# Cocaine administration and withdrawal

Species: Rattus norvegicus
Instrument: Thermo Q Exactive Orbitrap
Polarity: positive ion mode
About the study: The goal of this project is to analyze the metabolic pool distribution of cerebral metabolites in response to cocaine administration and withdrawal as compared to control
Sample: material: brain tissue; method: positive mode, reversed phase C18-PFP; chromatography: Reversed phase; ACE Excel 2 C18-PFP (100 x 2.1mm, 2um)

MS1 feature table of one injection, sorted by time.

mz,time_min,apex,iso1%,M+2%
612.6,5.58,1.2e5,62,-
337.3,5.58,1.1e5,-,-
365.4,5.58,6.5e4,37,-
333.3,5.58,6.4e4,-,-
434.3,5.58,4.6e4,-,-
514.2,5.58,3.0e4,-,-
455.5,5.58,9.4e4,-,-
360.2,5.58,7.4e4,-,-
672.3,5.58,5.3e4,-,-
311.2,5.58,4.4e4,-,-
271.4,5.58,2.8e4,-,-
714.5,5.59,3.6e4,-,-
556.1,5.59,3.6e4,-,-
439.2,5.60,6.4e4,42,-
438.3,5.60,4.3e4,-,-
715.4,5.60,3.8e4,-,-
257.2,5.60,3.4e4,-,-
645.1,5.60,3.1e4,-,-
256.4,5.60,5.4e4,-,-
905.3,5.60,5.1e4,-,-
589.3,5.60,3.9e4,-,-
698.0,5.60,3.9e4,-,-
413.3,5.60,3.8e4,-,-
907.3,5.60,3.6e4,-,-
939.5,5.60,3.6e4,-,-
568.3,5.60,3.5e4,-,-
464.7,5.60,3.5e4,-,-
570.4,5.60,3.4e4,-,-
695.9,5.60,3.2e4,-,-
192.4,5.60,3.1e4,-,-
498.2,5.60,3.0e4,-,-
942.3,5.60,3.0e4,-,-
622.4,5.60,2.9e4,-,-
886.7,5.61,5.3e4,-,-
940.3,5.61,4.9e4,-,-
782.5,5.61,4.8e4,65,-
805.5,5.61,4.3e4,59,-
341.2,5.61,4.1e4,-,-
484.2,5.61,3.6e4,51,-
554.4,5.61,3.5e4,-,-
531.3,5.61,3.1e4,-,-
561.7,5.62,6.8e4,-,-
887.6,5.62,5.8e4,65,-
547.3,5.62,5.3e4,-,-
879.0,5.62,4.5e4,-,-
342.3,5.62,4.3e4,-,-
694.5,5.62,3.9e4,-,-
875.6,5.62,3.6e4,79,-
908.0,5.62,3.3e4,-,-
558.0,5.62,3.1e4,-,-
555.3,5.62,3.1e4,-,-
664.5,5.62,2.8e4,-,-
447.5,5.62,2.7e4,-,-
565.2,5.62,1.1e5,34,-
329.4,5.62,9.2e4,-,-
563.3,5.62,9.2e4,51,-
344.2,5.62,7.5e4,-,-
345.2,5.62,7.1e4,-,-
680.2,5.62,4.9e4,-,-
878.5,5.62,4.3e4,-,-
552.5,5.62,4.3e4,-,-
801.6,5.62,3.6e4,-,-
913.5,5.62,3.0e4,-,-
560.5,5.63,9.7e4,-,-
804.6,5.63,6.4e4,-,-
255.3,5.63,5.7e4,-,-
800.0,5.63,5.7e4,-,-
299.2,5.63,5.2e4,-,-
567.2,5.63,5.1e4,-,-
553.4,5.63,5.0e4,-,-
909.4,5.63,4.7e4,-,-
581.4,5.63,4.4e4,-,-
711.3,5.63,3.9e4,-,-
723.6,5.63,3.7e4,-,-
402.3,5.63,3.1e4,-,-
382.4,5.63,2.9e4,-,-
756.2,5.63,2.9e4,-,-
849.7,5.63,2.7e4,-,-
282.4,5.64,1.1e5,-,-
613.8,5.64,7.7e4,-,-
703.5,5.64,6.3e4,-,-
889.7,5.64,6.3e4,88,-
562.6,5.64,5.9e4,-,-
687.6,5.64,4.9e4,-,-
697.5,5.64,4.9e4,-,-
640.5,5.64,4.7e4,-,-
886.4,5.64,4.1e4,-,-
653.2,5.64,4.0e4,-,-
722.5,5.64,3.6e4,-,-
714.2,5.64,3.5e4,-,-
721.3,5.64,3.3e4,-,-
949.6,5.64,3.3e4,-,-
724.6,5.64,3.0e4,-,-
892.2,5.64,3.0e4,-,-
417.5,5.64,2.9e4,-,-
752.1,5.64,2.8e4,-,-
627.5,5.64,2.8e4,-,-
883.6,5.64,2.7e4,65,-
304.5,5.64,1.1e5,-,-
648.5,5.64,9.4e4,-,-
681.5,5.64,8.4e4,-,-
662.7,5.64,7.7e4,-,-
800.7,5.64,7.3e4,-,-
654.2,5.64,5.9e4,48,-
683.7,5.64,5.8e4,-,-
906.1,5.64,5.5e4,-,-
864.7,5.64,5.2e4,56,-
863.1,5.64,5.0e4,-,-
605.6,5.64,4.7e4,-,-
901.3,5.64,4.3e4,-,-
400.2,5.64,3.1e4,-,-
585.4,5.64,3.0e4,-,-
741.4,5.64,3.0e4,-,-
799.7,5.64,3.0e4,-,-
778.4,5.64,2.9e4,-,-
664.0,5.65,7.9e4,-,-
537.5,5.65,5.7e4,-,-
683.2,5.65,5.6e4,-,-
343.3,5.65,5.6e4,-,-
684.7,5.65,4.6e4,-,-
479.3,5.65,2.9e4,-,-
361.3,5.66,1.0e5,-,-
718.4,5.66,5.5e4,-,-
660.8,5.66,2.8e4,-,-
951.9,5.66,2.8e4,-,-
623.6,5.66,2.7e4,-,-
615.7,5.66,8.0e4,-,-
916.0,5.66,7.2e4,-,-
759.5,5.66,5.7e4,60,-
904.0,5.66,5.4e4,-,-
689.7,5.66,5.2e4,-,-
287.3,5.66,4.0e4,-,-
906.9,5.66,3.5e4,-,-
660.3,5.66,3.5e4,-,-
430.4,5.66,3.4e4,-,-
765.3,5.66,3.1e4,-,-
471.6,5.66,3.1e4,-,-
912.5,5.66,2.8e4,-,-
709.0,5.67,1.0e5,67,-
429.4,5.67,7.0e4,-,-
96.1,5.67,5.3e4,-,-
967.0,5.67,4.8e4,-,-
475.5,5.67,4.2e4,-,-
453.3,5.67,3.8e4,-,-
476.7,5.67,3.8e4,-,-
449.6,5.67,3.8e4,-,-
694.2,5.67,3.6e4,-,-
824.5,5.67,3.4e4,-,-
724.2,5.67,3.1e4,-,-
696.4,5.67,3.1e4,-,-
931.8,5.67,3.0e4,-,-
750.9,5.67,2.8e4,-,-
339.4,5.68,1.1e5,-,-
707.8,5.68,7.5e4,-,-
424.1,5.68,7.4e4,-,-
729.5,5.68,6.7e4,-,-
691.3,5.68,6.5e4,-,-
728.4,5.68,5.5e4,-,-
880.0,5.68,5.1e4,-,-
968.0,5.68,4.8e4,-,-
941.7,5.68,4.8e4,-,-
719.5,5.68,4.7e4,-,-
593.3,5.68,4.6e4,-,-
707.1,5.68,4.4e4,-,-
515.8,5.68,4.4e4,-,-
340.4,5.68,4.3e4,-,-
975.8,5.68,4.1e4,-,-
589.5,5.68,4.1e4,-,-
313.2,5.68,3.9e4,-,-
766.3,5.68,3.6e4,-,-
937.5,5.68,3.5e4,-,-
954.7,5.68,3.5e4,-,-
470.3,5.68,3.4e4,-,-
972.9,5.68,3.3e4,-,-
866.5,5.68,3.2e4,-,-
918.0,5.68,3.2e4,-,-
908.4,5.68,3.1e4,-,-
930.8,5.68,3.0e4,-,-
928.8,5.68,2.9e4,90,-
903.0,5.68,2.9e4,-,-
774.6,5.68,2.9e4,-,-
495.5,5.68,2.8e4,-,-
441.3,5.68,2.7e4,-,-
614.9,5.68,9.3e4,-,-
942.7,5.68,7.3e4,77,-
706.7,5.68,4.8e4,-,-
991.7,5.68,3.5e4,-,-
693.1,5.68,3.5e4,-,-
996.9,5.68,3.1e4,-,-
281.2,5.69,1.1e5,-,-
617.9,5.69,6.3e4,-,-
879.0,5.69,4.8e4,-,-
819.8,5.69,3.0e4,-,-
723.1,5.69,2.9e4,-,-
816.6,5.69,2.9e4,-,-
809.5,5.70,8.3e4,-,-
546.4,5.70,7.6e4,-,-
617.7,5.70,7.6e4,45,-
619.0,5.70,7.1e4,48,-
830.6,5.70,6.2e4,43,-
648.9,5.70,6.2e4,-,-
664.6,5.70,6.0e4,-,-
681.8,5.70,5.7e4,-,-
562.7,5.70,5.4e4,-,-
663.5,5.70,5.2e4,-,-
992.9,5.70,5.2e4,-,-
705.8,5.70,5.0e4,-,-
798.4,5.70,4.5e4,74,-
853.7,5.70,4.3e4,-,-
574.5,5.70,4.3e4,-,-
677.7,5.70,3.6e4,-,-
764.4,5.70,3.3e4,-,-
715.0,5.70,3.2e4,-,-
953.7,5.70,3.0e4,-,-
991.0,5.70,2.9e4,-,-
767.2,5.70,2.9e4,-,-
439.2,5.70,2.8e4,-,-
644.1,5.70,2.8e4,-,-
89.3,5.70,2.8e4,-,-
786.0,5.70,2.7e4,75,-
611.5,5.70,9.1e4,-,-
367.4,5.70,6.7e4,-,-
389.2,5.70,6.1e4,-,-
572.4,5.70,4.8e4,-,-
362.2,5.70,4.5e4,-,-
297.5,5.70,4.4e4,-,-
914.8,5.70,4.3e4,-,-
366.4,5.70,3.8e4,-,-
754.0,5.70,3.6e4,-,-
712.4,5.70,3.4e4,-,-
385.3,5.70,3.4e4,-,-
457.6,5.70,3.2e4,-,-
616.6,5.71,1.0e5,-,-
758.5,5.71,8.2e4,-,-
797.6,5.71,4.2e4,-,-
883.1,5.71,3.1e4,-,-
604.5,5.72,5.4e4,-,-
479.2,5.72,4.1e4,-,-
369.5,5.73,8.8e4,-,-
721.2,5.73,7.5e4,50,-
605.2,5.73,4.9e4,-,-
602.2,5.73,4.1e4,-,-
720.5,5.73,4.1e4,-,-
593.5,5.73,4.0e4,-,-
390.3,5.73,3.8e4,-,-
553.0,5.73,2.8e4,-,-
308.3,5.73,4.4e4,-,-
630.4,5.73,3.4e4,-,-
478.3,5.73,2.9e4,-,-
440.2,5.73,2.9e4,-,-
766.3,5.74,3.5e4,-,-
400.2,5.74,3.0e4,-,-
307.3,5.75,9.9e4,-,-
668.5,5.75,9.4e4,53,-
371.2,5.75,5.1e4,-,-
489.4,5.75,3.1e4,-,-
193.1,5.75,2.7e4,-,-
569.4,5.75,2.7e4,-,-
300.2,5.75,1.1e5,27,-
315.1,5.75,1.1e5,22,18
365.3,5.75,7.5e4,-,-
634.3,5.75,6.6e4,-,-
361.2,5.75,5.9e4,-,-
670.4,5.75,5.3e4,-,-
665.6,5.75,5.0e4,-,-
484.3,5.75,4.9e4,-,-
334.2,5.75,4.7e4,-,-
103.2,5.75,4.1e4,-,-
256.8,5.75,3.8e4,-,-
751.5,5.75,3.6e4,-,-
775.9,5.75,3.4e4,-,-
651.3,5.75,3.3e4,-,-
932.7,5.75,2.8e4,-,-
542.2,5.75,2.7e4,-,-
641.1,5.76,4.4e4,-,-
95.6,5.76,3.4e4,-,-
200.2,5.76,3.2e4,-,-
631.6,5.77,1.2e5,-,-
200.9,5.77,8.1e4,-,-
715.6,5.77,4.1e4,-,-
462.4,5.78,1.1e5,-,-
332.2,5.78,6.4e4,-,-
463.4,5.78,6.3e4,45,-
186.1,5.78,5.2e4,-,-
730.2,5.78,4.0e4,-,-
129.2,5.78,3.0e4,-,-
458.1,5.78,2.9e4,-,-
615.6,5.78,6.0e4,-,-
288.8,5.78,5.3e4,-,-
114.2,5.78,5.3e4,-,-
165.0,5.78,4.8e4,-,-
699.2,5.78,4.4e4,-,-
461.7,5.78,4.1e4,-,-
675.5,5.78,3.9e4,-,-
191.2,5.78,3.7e4,-,-
195.2,5.78,3.1e4,-,-
171.2,5.78,2.9e4,-,-
503.5,5.78,2.9e4,-,-
192.3,5.78,2.9e4,-,-
447.4,5.78,2.8e4,-,-
786.5,5.78,2.7e4,-,-
491.4,5.78,2.7e4,-,-
581.6,5.79,4.8e4,-,-
616.3,5.79,4.2e4,-,-
910.6,5.79,3.7e4,-,-
485.4,5.79,2.9e4,-,-
453.4,5.79,2.8e4,-,-
486.3,5.79,2.7e4,-,-
598.6,5.80,1.1e5,-,-
600.7,5.80,6.1e4,-,-
904.1,5.80,5.6e4,-,-
408.5,5.80,5.5e4,-,-
640.1,5.80,4.8e4,-,-
881.3,5.80,4.6e4,-,-
597.4,5.80,4.3e4,-,-
635.4,5.80,3.8e4,-,-
629.4,5.80,3.7e4,-,-
762.5,5.80,3.1e4,-,-
551.5,5.80,3.0e4,-,-
626.5,5.80,2.9e4,-,-
807.5,5.81,7.6e4,49,-
867.6,5.81,3.4e4,-,-
636.5,5.81,3.3e4,-,-
932.0,5.81,3.1e4,-,-
864.6,5.81,3.1e4,-,-
644.4,5.81,3.1e4,-,-
284.4,5.81,7.4e4,-,-
306.4,5.81,6.3e4,-,-
596.4,5.81,5.2e4,-,-
793.5,5.81,5.1e4,-,-
601.6,5.81,4.6e4,-,-
696.4,5.81,4.4e4,-,-
888.5,5.81,3.9e4,-,-
691.7,5.81,3.7e4,59,-
879.7,5.81,3.5e4,-,-
285.3,5.81,3.3e4,-,-
907.3,5.81,3.0e4,-,-
912.9,5.81,3.0e4,-,-
856.6,5.81,3.0e4,-,-
410.4,5.81,2.9e4,-,-
96.3,5.82,8.6e4,-,-
881.8,5.82,7.6e4,-,-
792.6,5.82,5.3e4,-,-
593.4,5.82,5.1e4,-,-
645.5,5.82,4.0e4,58,-
643.4,5.82,3.6e4,-,-
592.4,5.82,3.5e4,-,-
333.4,5.82,3.3e4,-,-
565.6,5.82,3.1e4,-,-
628.3,5.82,2.8e4,-,-
670.8,5.82,2.7e4,-,-
687.5,5.83,7.9e4,-,-
815.7,5.83,6.7e4,-,-
816.6,5.83,6.1e4,-,-
909.4,5.83,5.0e4,-,-
907.9,5.83,4.5e4,-,-
744.3,5.83,3.8e4,-,-
625.4,5.83,3.0e4,-,-
934.5,5.83,3.0e4,47,-
705.4,5.83,3.0e4,-,-
726.4,5.83,2.8e4,-,-
609.3,5.83,1.1e5,-,-
610.3,5.83,1.0e5,-,-
602.5,5.83,6.6e4,-,-
887.5,5.83,4.9e4,-,-
934.9,5.83,4.5e4,32,-
902.6,5.83,4.3e4,-,-
203.2,5.83,4.2e4,-,-
906.9,5.83,4.1e4,-,-
578.3,5.83,3.8e4,-,-
727.8,5.83,3.5e4,-,-
647.4,5.83,3.4e4,-,-
650.5,5.83,3.2e4,-,-
575.6,5.83,2.9e4,-,-
736.7,5.83,2.9e4,-,-
859.5,5.83,2.8e4,-,-
654.0,5.83,2.7e4,-,-
587.6,5.84,9.1e4,48,-
623.2,5.84,6.8e4,62,-
618.5,5.84,6.6e4,-,-
784.5,5.84,6.0e4,73,-
903.3,5.84,5.2e4,-,-
586.0,5.84,4.5e4,-,-
617.5,5.84,3.8e4,-,-
673.6,5.84,3.5e4,-,-
627.4,5.84,3.2e4,-,-
951.2,5.84,2.9e4,-,-
521.5,5.84,2.9e4,-,-
668.7,5.84,2.8e4,-,-
413.4,5.85,1.3e5,36,16
619.4,5.85,1.2e5,-,-
603.4,5.85,9.4e4,56,-
639.7,5.85,9.3e4,-,-
305.3,5.85,9.3e4,-,-
283.2,5.85,8.8e4,-,-
885.3,5.85,7.5e4,-,-
882.2,5.85,7.5e4,-,-
310.3,5.85,5.4e4,-,-
586.5,5.85,5.3e4,-,-
384.3,5.85,4.4e4,-,-
